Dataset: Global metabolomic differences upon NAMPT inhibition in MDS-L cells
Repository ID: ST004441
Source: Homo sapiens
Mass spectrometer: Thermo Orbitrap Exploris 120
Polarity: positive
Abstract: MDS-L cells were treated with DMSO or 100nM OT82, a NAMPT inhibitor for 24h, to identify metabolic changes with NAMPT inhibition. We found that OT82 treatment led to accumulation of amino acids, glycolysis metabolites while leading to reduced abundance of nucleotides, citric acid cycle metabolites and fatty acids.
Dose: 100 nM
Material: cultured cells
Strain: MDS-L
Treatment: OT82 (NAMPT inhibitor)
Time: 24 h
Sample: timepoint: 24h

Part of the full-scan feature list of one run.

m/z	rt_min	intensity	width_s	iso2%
185.983	1.01	1.8e5	52	-
114.027	1.01	3.9e4	24	-
79.498	1.01	3.5e4	21	-
112.520	1.02	4.4e4	10	-
101.011	1.02	6.4e4	2	-
88.503	1.02	5.3e4	7	-
81.017	1.02	4.7e4	5	-
105.016	1.03	2.6e4	40	-
194.118	1.03	8.6e4	4	-
110.522	1.03	7.5e4	3	-
100.513	1.03	6.7e4	50	-
271.227	1.03	5.0e4	59	-
345.894	1.03	4.5e4	32	-
111.044	1.04	3.4e4	13	-
179.991	1.04	3.0e4	46	-
129.903	1.04	2.7e4	29	-
116.962	1.04	8.6e4	53	-
153.998	1.04	6.0e4	13	-
91.006	1.05	2.7e5	56	-
120.089	1.05	6.6e4	61	-
172.153	1.05	3.3e4	51	-
92.504	1.05	2.9e4	2	-
162.058	1.05	5.9e4	8	-
89.002	1.05	3.0e4	7	-
101.012	1.06	5.9e4	2	-
109.023	1.06	5.4e4	4	-
134.973	1.06	4.7e4	32	-
218.139	1.06	3.7e4	4	-
183.988	1.06	2.9e4	4	-
121.065	1.06	4.8e5	58	-
68.994	1.06	7.8e4	38	-
181.026	1.07	7.4e4	9	-
232.980	1.07	6.2e4	7	-
112.528	1.07	1.2e5	55	-
203.008	1.08	6.8e4	5	-
198.053	1.08	2.7e4	5	-
148.958	1.09	2.6e4	2	-
88.509	1.09	1.2e5	45	-
120.027	1.09	4.7e4	6	-
116.524	1.09	3.4e4	6	-
112.518	1.09	3.3e4	7	-
273.097	1.10	8.7e4	66	-
173.078	1.10	7.6e4	9	-
101.060	1.10	4.5e4	6	-
90.009	1.11	1.1e5	15	-
94.546	1.11	2.7e4	23	-
101.012	1.12	6.1e4	3	-
112.039	1.12	3.5e4	21	-
128.107	1.12	3.1e4	60	-
131.904	1.12	1.2e5	56	-
99.012	1.13	8.8e4	54	-
104.542	1.13	8.5e4	39	-
160.076	1.13	3.2e4	8	-
81.017	1.13	3.0e4	3	-
118.528	1.14	2.0e5	54	-
99.014	1.14	3.0e5	57	-
83.038	1.14	9.0e4	24	-
74.060	1.14	3.1e4	2	-
100.112	1.15	5.1e4	59	-
148.019	1.15	6.2e4	42	-
322.993	1.15	5.9e4	51	-
289.966	1.16	5.4e4	46	-
90.028	1.16	2.6e4	14	-
131.974	1.16	1.9e5	54	-
101.012	1.16	5.3e4	1	-
69.994	1.16	2.7e4	26	-
110.522	1.16	9.1e4	9	-
146.982	1.16	3.3e4	5	-
174.944	1.16	2.6e4	17	-
112.520	1.17	6.1e4	10	-
69.070	1.17	5.6e4	38	-
101.011	1.17	6.0e4	6	-
120.526	1.17	5.9e4	14	-
133.905	1.17	5.7e4	54	-
181.996	1.17	2.7e4	9	-
231.916	1.19	1.1e5	23	-
183.988	1.19	3.4e4	9	-
85.065	1.19	2.8e4	52	-
111.969	1.19	4.5e4	41	-
172.996	1.19	3.1e4	4	-
129.066	1.19	3.1e4	58	-
301.474	1.21	6.7e4	44	-
269.138	1.21	9.9e4	67	-
145.035	1.21	8.9e4	50	-
78.999	1.21	6.7e4	11	-
149.045	1.21	2.8e4	21	-
113.060	1.22	4.5e4	54	-
100.033	1.22	3.1e4	15	-
119.029	1.22	2.6e4	2	-
101.060	1.23	4.6e4	8	-
198.001	1.23	4.5e4	38	-
297.082	1.23	1.4e5	51	-
99.011	1.23	4.5e4	5	-
143.070	1.23	2.7e4	58	-
110.522	1.24	8.2e4	2	-
483.817	1.24	6.6e4	15	-
505.864	1.24	3.0e4	34	-
467.801	1.25	3.6e5	30	-
508.828	1.25	1.1e5	6	-
270.887	1.25	4.1e4	16	-
